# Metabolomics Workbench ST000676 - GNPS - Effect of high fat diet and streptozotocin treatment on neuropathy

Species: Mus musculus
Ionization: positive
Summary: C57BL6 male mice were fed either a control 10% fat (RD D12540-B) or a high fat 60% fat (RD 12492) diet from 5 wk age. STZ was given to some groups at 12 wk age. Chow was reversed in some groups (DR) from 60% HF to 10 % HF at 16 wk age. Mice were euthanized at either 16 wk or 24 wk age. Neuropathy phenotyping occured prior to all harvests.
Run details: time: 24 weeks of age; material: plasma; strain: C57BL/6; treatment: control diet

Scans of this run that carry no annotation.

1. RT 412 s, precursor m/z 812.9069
strong (>30%): 184.0728 185.0757
medium (5-30%): 124.9997 186.0774 810.0182
weak (<5%): 86.0976 525.3754

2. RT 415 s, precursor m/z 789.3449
strong (>30%): 184.0728 185.0757
medium (5-30%): 186.0772 787.0945
weak (<5%): 124.9993 187.0800

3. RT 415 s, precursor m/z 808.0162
strong (>30%): 184.0728 625.5124 749.5049 786.6008 787.6044
medium (5-30%): 603.5335 788.6070
weak (<5%): 146.9809 185.0747 806.0016

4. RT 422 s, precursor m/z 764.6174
strong (>30%): 579.5351
medium (5-30%): 184.0720 623.5389
weak (<5%): 340.2844 387.2827

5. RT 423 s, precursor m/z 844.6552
strong (>30%): 786.6019
medium (5-30%): 184.0720

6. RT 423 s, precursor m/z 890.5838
strong (>30%): 808.5876 834.6077
medium (5-30%): 184.0727 800.5259 832.5820
weak (<5%): 625.5054 625.5206 744.4536 749.5015 775.6075 792.6892 799.5058 812.6295 822.6188

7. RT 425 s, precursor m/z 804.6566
strong (>30%): 746.6057
medium (5-30%): 184.0718
weak (<5%): 185.0747 186.0768 619.5908 621.4974 663.5709 774.6003 775.5365 786.6220 796.5759 800.6171

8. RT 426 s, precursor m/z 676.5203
strong (>30%): 313.2730 616.1757 676.5303
medium (5-30%): 364.2628 535.5130
weak (<5%): 239.2414 257.2340 285.2374 285.2502 339.2946 392.3083 557.1522 557.1812 658.5092

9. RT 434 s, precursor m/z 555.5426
strong (>30%): 537.5358
medium (5-30%): 264.2688 265.2729 266.2748 267.2765 519.5262 535.5358 555.5460
weak (<5%): 253.2680 254.2717 283.2780 284.2859 507.5356 536.5272

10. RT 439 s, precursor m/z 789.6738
strong (>30%): 184.0723 185.0748
medium (5-30%): 124.9995 184.9612 525.3748 787.1044
weak (<5%): 86.0974 524.3709 606.5510

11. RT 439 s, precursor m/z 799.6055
strong (>30%): 184.0729 788.6163
medium (5-30%): 627.5372 751.5279 789.6248
weak (<5%): 146.9796 185.0751 194.0573 605.5511 606.5536 764.5175 781.6527

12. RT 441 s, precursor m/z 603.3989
strong (>30%): 370.3592
medium (5-30%): 279.1198 369.3548

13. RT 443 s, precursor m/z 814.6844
strong (>30%): 184.0726
medium (5-30%): 124.9996 812.0359
weak (<5%): 524.3714

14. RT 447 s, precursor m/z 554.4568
strong (>30%): 369.3514 554.4554
medium (5-30%): 536.5276
weak (<5%): 147.1196 149.1381 193.1981 243.2126 259.2523 264.2644 265.2655 266.2657 282.2763 537.4353 537.5285

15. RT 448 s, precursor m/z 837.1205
strong (>30%): 653.5426 654.5544 777.5402 778.5386 837.1158
medium (5-30%): 146.9814 184.0730 631.5671 632.5722

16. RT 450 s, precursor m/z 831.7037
strong (>30%): 831.6954
medium (5-30%): 184.0726 773.6457
weak (<5%): 465.3435 652.6136 690.5845 777.5521 822.6615 824.6050 825.6107 829.0428

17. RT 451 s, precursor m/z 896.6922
strong (>30%): 838.6322
medium (5-30%): 184.0719
weak (<5%): 836.5965 836.6299 860.5604

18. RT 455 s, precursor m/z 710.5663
strong (>30%): 710.5727
medium (5-30%): 337.2761 413.3024 439.3380 669.2387 675.5422 693.5497
weak (<5%): 521.4646 553.3423 609.4316 650.1425 650.1746 665.4742 669.4487

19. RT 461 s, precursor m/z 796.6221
strong (>30%): 796.6259
medium (5-30%): 616.6028 737.5475 778.6570
weak (<5%): 184.0734 185.0737 250.2528 264.2676 591.5739 598.5862 598.6079 613.5525 655.5748 663.4579

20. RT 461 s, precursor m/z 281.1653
strong (>30%): 149.0228 150.0272 151.0271
medium (5-30%): 206.0869 207.0916 281.1626
weak (<5%): 93.0338 121.0287 122.0285 123.0340 205.0842

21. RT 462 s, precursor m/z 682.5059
strong (>30%): 665.4615
medium (5-30%): 496.2681 497.2700 552.3275 553.3327 608.3940 609.3967
weak (<5%): 440.2092 441.2113 664.4479 664.4731

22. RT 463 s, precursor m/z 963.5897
strong (>30%): 685.4349 963.5874
medium (5-30%): 301.1304
weak (<5%): 467.2368 467.2688 835.6752 837.6633 928.6880 946.7447

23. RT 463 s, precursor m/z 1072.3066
strong (>30%): 1072.3176
medium (5-30%): 341.0129 355.0733 371.1055 429.0875 445.1188 1037.2845
weak (<5%): 281.0490 281.0623 503.0949 503.1159 663.4414 664.4790 665.4739

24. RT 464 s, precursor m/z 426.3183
strong (>30%): 426.3185
medium (5-30%): 162.9466 264.2685 417.3119
weak (<5%): 104.1016 180.9600 222.0209 405.8216 417.3372

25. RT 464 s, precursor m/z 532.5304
strong (>30%): 151.0956 532.5363
medium (5-30%): 89.0610 333.2931 347.3096
weak (<5%): 133.0846 133.0992 143.0155 319.2838 319.3009

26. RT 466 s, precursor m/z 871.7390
strong (>30%): 813.6874
medium (5-30%): 184.0727 871.7402

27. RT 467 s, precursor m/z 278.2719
strong (>30%): 149.0221
medium (5-30%): 158.0113 205.0855
weak (<5%): 57.0726 65.0388 98.9717 98.9783 98.9831 121.0266 243.1233 243.1647 261.1659 261.2377

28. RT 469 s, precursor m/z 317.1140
strong (>30%): 317.1129
medium (5-30%): 256.9681
weak (<5%): 88.1143 128.9498 187.1020 215.1746

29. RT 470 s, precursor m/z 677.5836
strong (>30%): 579.5373 617.1846 677.5777
medium (5-30%): 59.0641 616.1733
weak (<5%): 509.2798 558.1614 616.1975 616.2101 619.1663

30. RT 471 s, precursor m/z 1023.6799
strong (>30%): 199.1332 1023.6878
medium (5-30%): 835.6695 1006.6600
weak (<5%): 219.1739 339.2380 632.5141 633.5348 652.5978 776.6038 808.5298 836.7023 837.6612 978.6755

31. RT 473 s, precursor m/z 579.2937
strong (>30%): 301.1408
medium (5-30%): 579.2928

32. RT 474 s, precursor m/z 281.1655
strong (>30%): 149.0220 150.0255 151.0277
medium (5-30%): 206.0883 207.0917 281.1635
weak (<5%): 57.0712 121.0263 122.0318 123.0328 205.0864

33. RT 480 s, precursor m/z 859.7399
strong (>30%): 801.6843
medium (5-30%): 184.0718 859.7348
weak (<5%): 799.6763

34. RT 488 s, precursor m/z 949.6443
strong (>30%): 949.6451
medium (5-30%): 219.1729 255.1357 311.2017 764.4229 820.4922 876.5443 932.6130
weak (<5%): 199.0773 367.2628 602.3271 658.3771 708.3741 714.4442

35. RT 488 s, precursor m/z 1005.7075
strong (>30%): 1005.7054
medium (5-30%): 219.1730 255.1366 311.2004 820.4965 876.5516 932.6192
weak (<5%): 199.0745 367.2598 423.3232 602.3193 764.4220 988.6888 988.7454

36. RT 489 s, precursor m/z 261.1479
strong (>30%): 98.9756 158.9988 159.0223 160.0002
medium (5-30%): 54.9871 139.9975 141.0074 141.0147 244.1201 261.1503
weak (<5%): 56.9643

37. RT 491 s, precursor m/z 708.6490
strong (>30%): 88.1117 593.5139 593.5472 603.5906 663.4656
medium (5-30%): 429.2363 430.2495 593.6067 607.3899 607.4032 621.5932 663.4439 673.5926 691.5151

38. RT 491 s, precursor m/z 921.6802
strong (>30%): 643.5272
medium (5-30%): 301.1411 642.5782 756.5724 839.6907
weak (<5%): 643.2986 780.6207 820.6650 834.5998 837.6614 838.6829 859.6674

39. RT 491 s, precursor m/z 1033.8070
strong (>30%): 643.5307 1033.8148
medium (5-30%): 413.2667 642.5847
weak (<5%): 414.2794 837.6832 838.6895 839.6909

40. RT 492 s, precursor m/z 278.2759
strong (>30%): 149.0228
medium (5-30%): 121.0275 158.0112 205.0854
weak (<5%): 65.0403 93.0336 98.9768 104.9953 218.0739 261.1266 261.2442

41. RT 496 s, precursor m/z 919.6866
strong (>30%): 837.6833 919.6837
medium (5-30%): 778.6064
weak (<5%): 654.6087 838.6729

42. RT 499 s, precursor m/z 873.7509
strong (>30%): 815.7020
medium (5-30%): 184.0728 786.6039 813.5442
weak (<5%): 185.0763 595.4603 645.6136 837.6936 838.6816

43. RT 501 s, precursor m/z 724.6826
strong (>30%): 664.4561 724.6763
medium (5-30%): 59.0620 496.2755 552.3334 608.3891 609.5798 689.5910 707.5018
weak (<5%): 165.0848 361.2699 429.3810 495.2903 707.5909

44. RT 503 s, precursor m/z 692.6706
strong (>30%): 301.1396 413.2645 414.2690 692.6621
medium (5-30%): 302.1447
weak (<5%): 59.0620 616.5798 628.5840 657.5713 674.6476 675.5718

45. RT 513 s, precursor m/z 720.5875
strong (>30%): 369.3498 579.5336
medium (5-30%): 299.2031 404.3165 685.5675 703.5529 703.6821
weak (<5%): 233.2303 313.1468 317.2025 335.2147 370.3540 685.5341 702.5621

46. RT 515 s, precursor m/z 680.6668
strong (>30%): 663.4523 680.6678
medium (5-30%): 383.3131 407.3168 495.2663 551.3286 575.5092 607.3887
weak (<5%): 59.0615 263.2351 369.3555 409.3358 439.2012 663.5723

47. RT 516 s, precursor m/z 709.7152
strong (>30%): 709.7167
medium (5-30%): 88.1117 604.5964 692.4902
weak (<5%): 59.0635 313.2710 431.2435 495.2766 586.5866 594.5322 604.6251 622.5933 622.6391 691.6449

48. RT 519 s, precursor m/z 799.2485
strong (>30%): 391.2843 392.2881 799.2527
medium (5-30%): 59.0635 149.0217 184.0715 737.4358
weak (<5%): 167.0288 219.1655 279.1601 409.3104 636.5999 738.9089 739.4614

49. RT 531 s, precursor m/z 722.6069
strong (>30%): 369.3511 722.6164
medium (5-30%): 607.5665 635.5388 687.5737 705.4999
weak (<5%): 161.1316 243.2094 301.2155 319.2296 337.2341 370.3524 371.3585 705.5729

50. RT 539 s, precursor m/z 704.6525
strong (>30%): 704.6439
medium (5-30%): 369.3506 669.5655
weak (<5%): 135.1144 147.1163 161.1319 184.0757 233.2231 301.2170 367.3283 383.3268 385.3413 669.5049 702.3655

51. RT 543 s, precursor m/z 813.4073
strong (>30%): 813.4061
medium (5-30%): 711.3813
weak (<5%): 184.0720 695.3482 709.3860 710.3856

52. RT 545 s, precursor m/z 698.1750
strong (>30%): 638.1589 698.1804
medium (5-30%): 521.1386 594.1671 656.1663
weak (<5%): 369.3517 369.3720 370.3510 550.1722 579.1583 647.4673 656.2056 679.6840 681.5640

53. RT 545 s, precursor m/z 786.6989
strong (>30%): 786.6989
medium (5-30%): 88.1123 184.0728
weak (<5%): 699.5978 784.2028

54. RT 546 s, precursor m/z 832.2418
strong (>30%): 832.2413
medium (5-30%): 355.0726 649.5208 773.5151
weak (<5%): 184.0719 221.0853 267.0019 281.0512 341.0233 415.0439 429.0862 503.1121 577.1180 577.1398

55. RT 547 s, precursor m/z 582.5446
strong (>30%): 309.2762 337.3128 582.5460
medium (5-30%): 281.2457 301.1410 302.1361 302.1509 303.1430 304.1499 565.5639
weak (<5%): 95.0857 163.1441 565.4958 565.5226

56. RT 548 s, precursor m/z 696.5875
strong (>30%): 369.3505 581.5427 678.6782 696.5881
medium (5-30%): 293.2136 311.2214 370.3569 579.5327 660.6664 679.5657
weak (<5%): 297.2849 310.3119 328.3193 580.5355

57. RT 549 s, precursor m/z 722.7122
strong (>30%): 704.6922 722.7166
medium (5-30%): 59.0623 369.3524 397.2758 398.2787 607.5649 705.5024
weak (<5%): 451.2244 603.5219 686.7090 705.5839 705.6387 705.6686

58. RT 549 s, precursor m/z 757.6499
strong (>30%): 757.6490
medium (5-30%): 367.2459
weak (<5%): 59.0618 184.0705 185.0748 367.1789 601.5217 613.8958 675.6357 698.4902 699.4990 699.5967 740.5492 755.3094

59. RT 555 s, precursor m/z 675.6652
strong (>30%): 640.6289
medium (5-30%): 360.3521 675.6672
weak (<5%): 638.5906 658.6406

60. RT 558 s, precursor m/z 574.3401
strong (>30%): 149.0225 205.0857 279.1597
weak (<5%): 296.1860 574.3421

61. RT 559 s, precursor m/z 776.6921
strong (>30%): 640.6292 675.6696
medium (5-30%): 88.1117 119.0261 360.3501 680.6242 759.7194
weak (<5%): 118.0853 658.6516 680.5839 716.4656 740.5841 758.5597 759.6205

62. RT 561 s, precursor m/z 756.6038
strong (>30%): 756.6050
medium (5-30%): 337.2422 696.5859
weak (<5%): 184.0715 355.2489 397.2896 416.3068 715.4615

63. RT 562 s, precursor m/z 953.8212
strong (>30%): 279.1588 640.6293 675.6631
medium (5-30%): 149.0211 205.0864 360.3551 895.7450 906.6517
weak (<5%): 429.3637 578.5189 658.6808 680.4873 680.6465 906.6337

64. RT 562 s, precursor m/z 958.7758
strong (>30%): 680.6216 958.7815
medium (5-30%): 301.1414
weak (<5%): 631.4976

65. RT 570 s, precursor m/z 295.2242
strong (>30%): 179.1417 277.2156 295.2252
medium (5-30%): 93.0710 135.1156 149.0230 151.1100 161.1309 162.1006
weak (<5%): 81.0720 121.1005 149.1299 259.2024 278.1854

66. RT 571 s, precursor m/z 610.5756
strong (>30%): 309.2803 337.3126 610.5810
medium (5-30%): 355.0718 593.5528 593.5923
weak (<5%): 135.1164 221.0773 267.0016 561.5627 575.5021 575.5302 575.5690 608.6315

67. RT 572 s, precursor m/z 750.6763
strong (>30%): 750.6730
medium (5-30%): 88.1124
weak (<5%): 477.3945 479.4091 549.4799 577.5176 617.1865 715.6111 732.7286 748.1474

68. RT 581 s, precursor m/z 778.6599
strong (>30%): 743.6223 778.6547
medium (5-30%): 221.0461 461.2954 473.3294 725.6108 761.6392
weak (<5%): 237.0409 489.3196 491.3515 522.5341 617.1810 731.5852 760.6422

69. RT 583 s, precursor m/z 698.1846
strong (>30%): 638.1587 698.1778
medium (5-30%): 521.1356 594.1759 656.1615
weak (<5%): 401.3450 498.1448 579.1395 594.1464 636.0961 656.1917 681.4704

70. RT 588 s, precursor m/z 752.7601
strong (>30%): 734.7401 752.7509
weak (<5%): 88.1123 320.3321 338.3398 356.3552 374.3618 479.4074 481.4229 507.4427 551.5064 692.5027 716.7284 735.5016

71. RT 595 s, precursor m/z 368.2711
strong (>30%): 88.1125 89.1150 368.2682
medium (5-30%): 90.1188 323.3176
weak (<5%): 88.0797 102.0913 193.9756 199.9617 266.9868 326.2126 350.3387 351.2554

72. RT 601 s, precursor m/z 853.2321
strong (>30%): 853.2291
medium (5-30%): 548.7732 549.7823 612.8867 613.8916
weak (<5%): 550.7870 598.4792 599.5020 612.9252 624.4924 705.5659 705.6052 801.6329 818.6699

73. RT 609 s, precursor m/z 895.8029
strong (>30%): 549.4872 550.4930 622.4915
medium (5-30%): 311.2399 312.2430 576.5098 596.4760 621.4904 623.5036 624.5086 650.5273 877.8286 878.7343
weak (<5%): 575.5059

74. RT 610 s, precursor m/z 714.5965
strong (>30%): 369.3507
medium (5-30%): 551.4800
weak (<5%): 189.1663 215.1834 219.2139 233.2303 243.2109 273.2574 287.2684 287.2856 367.3307 385.3646 430.3904 697.6339

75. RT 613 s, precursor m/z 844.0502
strong (>30%): 571.4818 573.4752 577.5138 827.7045
medium (5-30%): 523.4631 549.4836

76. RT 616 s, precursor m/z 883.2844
strong (>30%): 883.2782
medium (5-30%): 578.8168 579.8254 580.8315 610.8753 611.8802
weak (<5%): 577.8244 581.8362 582.8380 601.5101 609.8704 612.8851 613.8911 880.4526

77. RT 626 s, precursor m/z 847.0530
strong (>30%): 547.4751 549.4877 573.4854 575.5032
medium (5-30%): 576.5111 577.5176 590.5900 601.5126 601.5388 829.7266
weak (<5%): 550.4790 759.5527 760.5897 829.7603

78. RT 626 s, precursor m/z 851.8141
strong (>30%): 550.4901 551.4952 552.4989 576.5079 577.5107 578.5158 579.5261 580.5283
medium (5-30%): 549.4866 553.5073 554.5112 575.5004 606.5463 834.7521

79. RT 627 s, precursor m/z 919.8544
strong (>30%): 613.8913 614.8953 615.8994
medium (5-30%): 88.1124 919.8527
weak (<5%): 612.8839 616.9006

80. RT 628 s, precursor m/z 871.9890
strong (>30%): 575.5054 598.4948 784.5735 784.6055
medium (5-30%): 573.5069 574.4843 575.5367 577.5096 600.5127 601.4904 601.5233 603.5327 784.6495 854.6851

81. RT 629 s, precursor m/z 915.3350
strong (>30%): 610.8748 611.8811 612.8874 915.3367
medium (5-30%): 609.8694 613.8936
weak (<5%): 608.8626 614.8971 912.4108

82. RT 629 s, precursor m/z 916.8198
strong (>30%): 611.8812 612.8867 613.8934
medium (5-30%): 614.8976 916.8234
weak (<5%): 59.0627 610.8749 914.4218

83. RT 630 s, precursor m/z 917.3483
strong (>30%): 612.8861 613.8924 917.3488
medium (5-30%): 611.8812 614.8982
weak (<5%): 610.9052 615.8942 914.4227

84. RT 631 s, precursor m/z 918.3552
strong (>30%): 613.8917 918.3532
medium (5-30%): 612.8871 614.8996
weak (<5%): 611.9341 615.8969 915.4222

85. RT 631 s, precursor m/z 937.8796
strong (>30%): 919.8665 937.8843
medium (5-30%): 264.2693 592.5409 615.6318 633.6340 879.7412
weak (<5%): 265.2706 591.5323 614.6213 624.5021 632.6232 879.7838 920.7817

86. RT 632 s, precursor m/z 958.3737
strong (>30%): 958.3746
weak (<5%): 59.0624 88.1133 102.1287 611.8788 663.4570 676.5216 955.7499

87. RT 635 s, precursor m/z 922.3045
strong (>30%): 922.3013
weak (<5%): 88.1127 89.1175 577.5202 578.5242 615.9077 616.9017 617.8787 623.5143 633.8814 649.5135 905.3801 905.7548 905.7878

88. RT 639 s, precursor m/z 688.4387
strong (>30%): 369.3527
medium (5-30%): 393.3018 688.4480
weak (<5%): 135.1154 149.0257 175.1537 229.1903 277.2261 279.1682 280.1666 368.1689 391.2820 392.2856 653.4517

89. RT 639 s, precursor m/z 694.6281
strong (>30%): 579.5338
medium (5-30%): 370.3572 371.3572 372.3616 373.3677 694.6309
weak (<5%): 253.2505 369.3550 407.2560 677.5156 677.5953

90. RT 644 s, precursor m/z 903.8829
strong (>30%): 603.5333 604.5366
medium (5-30%): 575.5024 576.5068 577.5183 578.5217 601.5196 602.5223 605.5502 606.5522 629.5502 630.5532 632.5686 886.7944

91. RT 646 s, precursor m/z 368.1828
strong (>30%): 88.1124 89.1156
medium (5-30%): 90.1210 102.0942 323.3147
weak (<5%): 101.0669 102.1312 157.0972 186.9865 199.9700 287.2812 322.3057 333.2793 351.2026
